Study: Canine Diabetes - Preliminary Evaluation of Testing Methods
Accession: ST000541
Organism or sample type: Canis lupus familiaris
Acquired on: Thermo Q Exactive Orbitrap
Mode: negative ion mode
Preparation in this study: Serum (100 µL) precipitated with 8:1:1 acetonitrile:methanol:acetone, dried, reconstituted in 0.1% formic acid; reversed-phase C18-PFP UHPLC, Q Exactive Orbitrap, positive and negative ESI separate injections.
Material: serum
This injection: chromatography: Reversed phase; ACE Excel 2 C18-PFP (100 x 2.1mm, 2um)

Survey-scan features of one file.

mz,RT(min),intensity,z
437.2156,10.76,2.3e5,1
405.2047,10.76,1.1e5,1
270.1134,10.78,7.5e4,1
100.9607,10.80,9.1e4,-
92.9276,10.80,7.6e4,-
351.2175,10.80,7.9e4,1
146.9661,10.81,1.0e5,-
256.9389,10.81,7.4e4,-
169.0870,10.84,8.4e4,1
98.0244,10.84,8.2e4,-
88.9877,10.86,3.1e5,-
88.0036,10.86,9.7e4,-
333.1452,10.87,1.1e5,1
434.1017,10.87,6.9e4,-
360.0976,10.87,5.5e5,1
366.1142,10.87,5.4e5,1
315.1174,10.87,4.0e5,1
376.0694,10.87,1.2e5,1
551.2554,10.87,1.0e5,1
303.1346,10.87,1.0e5,1
314.1839,10.87,9.0e4,1
545.2389,10.87,7.7e4,1
461.2868,10.88,4.3e5,1
229.1444,10.88,4.2e5,-
276.1449,10.88,3.8e5,1
290.0952,10.88,2.3e5,1
157.0640,10.88,1.8e5,-
328.1158,10.88,9.5e4,1
356.0125,10.88,7.4e4,-
266.1163,10.88,1.7e5,-
84.0811,10.88,1.3e5,-
148.0517,10.88,9.0e4,-
326.1275,10.89,1.8e5,1
289.1018,10.89,1.1e5,-
356.0861,10.89,6.8e4,-
428.0848,10.89,1.4e5,1
369.1553,10.90,1.1e5,1
187.1339,10.90,1.6e5,1
309.1707,10.93,9.3e4,1
267.1236,10.93,4.5e5,1
93.0074,10.94,1.0e5,-
397.2205,10.95,4.5e5,1
556.3254,10.95,4.3e5,1
365.2097,10.95,2.1e5,1
248.9603,10.95,1.7e5,-
166.0873,10.95,8.8e4,-
459.1915,10.95,7.5e4,1
197.9631,10.96,9.9e4,-
129.9758,10.96,1.9e5,-
119.9470,10.97,1.4e5,-
93.0074,10.97,1.0e5,-
229.1443,10.99,2.6e5,1
93.0074,11.00,9.6e4,-
89.0240,11.01,2.6e5,1
98.0245,11.06,8.0e4,-
439.2468,11.06,1.4e5,1
397.2205,11.07,4.5e5,1
365.2097,11.07,2.1e5,1
459.1914,11.07,7.4e4,1
387.1918,11.07,7.2e4,1
465.2082,11.07,6.8e4,1
449.2757,11.09,4.0e5,1
93.0074,11.09,1.0e5,-
91.0296,11.10,7.2e4,-
92.0250,11.11,3.0e5,-
98.0245,11.11,8.3e4,-
179.0711,11.11,1.4e5,-
180.0794,11.11,1.0e5,-
307.1299,11.14,2.8e5,1
190.0509,11.14,1.1e5,-
239.0595,11.16,2.1e5,-
109.0406,11.16,3.4e5,1
232.9853,11.17,1.1e5,-
214.0722,11.18,1.5e5,1
288.1452,11.18,3.2e5,1
88.9877,11.19,2.8e5,-
88.0036,11.19,9.3e4,-
237.0743,11.21,1.1e5,1
125.0972,11.21,8.8e4,-
93.0074,11.22,1.1e5,-
125.0356,11.22,8.4e4,-
114.9897,11.22,6.9e4,-
98.0245,11.22,8.7e4,-
113.0355,11.25,7.0e4,-
197.0218,11.27,1.1e5,-
227.1288,11.28,3.1e5,1
251.1287,11.29,7.7e4,1
288.1452,11.30,2.9e5,1
214.0721,11.30,2.1e5,1
199.0975,11.30,6.7e4,-
171.0665,11.30,1.4e5,1
290.1973,11.31,1.4e5,-
88.9877,11.31,2.3e5,-
253.1444,11.31,7.4e4,1
187.1339,11.31,4.2e5,1
188.9515,11.33,9.3e4,-
221.0818,11.35,6.7e4,-
258.9156,11.35,8.6e4,-
146.9660,11.38,1.3e5,-
329.2331,11.39,2.6e5,1
135.9710,11.39,3.4e5,1
215.0327,11.40,1.2e5,-
126.8810,11.41,7.1e4,-
164.8359,11.41,1.2e5,-
152.0464,11.41,8.1e4,-
384.0538,11.41,7.1e4,-
400.0987,11.42,4.8e5,1
349.1020,11.42,2.4e5,-
390.0696,11.42,7.4e4,-
384.0829,11.42,7.1e4,-
300.1006,11.42,6.7e5,1
221.0821,11.42,3.1e5,-
310.1294,11.42,2.9e5,1
410.0535,11.42,1.8e5,-
619.2240,11.42,1.8e5,1
613.2077,11.42,1.6e5,1
360.1111,11.42,1.4e5,-
366.0496,11.42,1.0e5,-
140.0464,11.42,8.1e4,-
98.9953,11.42,6.9e4,-
91.0547,11.42,4.6e5,1
160.8421,11.42,4.4e5,-
838.3525,11.42,1.6e5,1
348.1669,11.42,6.6e4,-
394.0819,11.43,6.5e5,1
389.9961,11.43,1.7e5,1
832.3334,11.43,9.2e4,1
362.1000,11.43,2.1e5,-
462.0695,11.43,1.3e5,-
315.1805,11.43,1.6e5,1
877.3617,11.43,7.4e4,1
189.7736,11.43,6.7e4,-
190.3245,11.44,9.6e4,-
179.0561,11.44,4.6e5,1
162.8391,11.44,4.1e5,-
122.0361,11.44,2.6e5,-
163.0627,11.44,2.0e5,-
130.0412,11.44,1.8e5,-
120.0567,11.44,1.7e5,-
124.0516,11.44,1.5e5,-
132.0568,11.44,1.2e5,-
118.0410,11.44,1.2e5,-
125.0356,11.44,1.1e5,-
152.0465,11.44,1.1e5,-
157.0519,11.44,1.1e5,-
123.0563,11.44,7.3e4,-
127.0512,11.44,7.3e4,-
137.0356,11.44,7.1e4,-
171.0671,11.44,7.1e4,-
159.0670,11.44,6.8e4,-
119.0251,11.44,6.7e4,-
145.0519,11.44,2.7e5,-
121.0519,11.44,1.2e5,-
175.0625,11.44,8.4e4,-
150.0670,11.44,7.4e4,-
652.2192,11.44,6.8e4,-
130.0657,11.45,9.7e4,-
186.0562,11.45,4.3e5,-
349.1401,11.45,3.8e5,1
449.0653,11.45,1.3e5,1
691.2309,11.45,8.5e4,1
697.2454,11.45,6.7e4,-
339.1116,11.46,6.0e5,1
142.0660,11.46,4.6e5,1
401.1110,11.46,1.6e5,1
429.0069,11.46,7.2e4,-
361.0938,11.46,5.9e5,-
433.0929,11.46,4.7e5,1
439.1096,11.46,3.7e5,1
399.1223,11.46,1.9e5,1
363.0907,11.46,1.8e5,1
501.0808,11.46,1.1e5,-
388.1133,11.46,1.2e5,-
155.1078,11.46,7.9e4,-
119.9470,11.48,1.5e5,-
107.0249,11.48,8.4e4,-
178.9489,11.48,7.8e4,-
180.9730,11.49,3.4e5,-
88.9876,11.49,2.1e5,-
164.9569,11.49,8.2e4,-
146.9610,11.49,1.2e5,-
170.9442,11.49,7.7e4,-
248.9802,11.50,4.8e5,1
294.9856,11.50,2.2e5,1
243.1600,11.50,3.1e5,1
387.2864,11.52,7.0e4,1
323.1499,11.52,7.2e4,1
277.1443,11.53,1.2e5,1
166.9243,11.53,1.1e5,-
242.9433,11.54,3.8e5,-
88.9877,11.55,2.1e5,-
331.2491,11.55,7.8e4,1
201.1496,11.57,8.1e4,1
310.9309,11.57,8.4e4,-
180.1029,11.63,1.1e5,1
196.0250,11.63,8.4e4,-
207.1025,11.63,6.9e4,-
331.2388,11.64,1.1e5,1
251.0924,11.64,7.1e4,-
109.0406,11.65,3.4e5,1
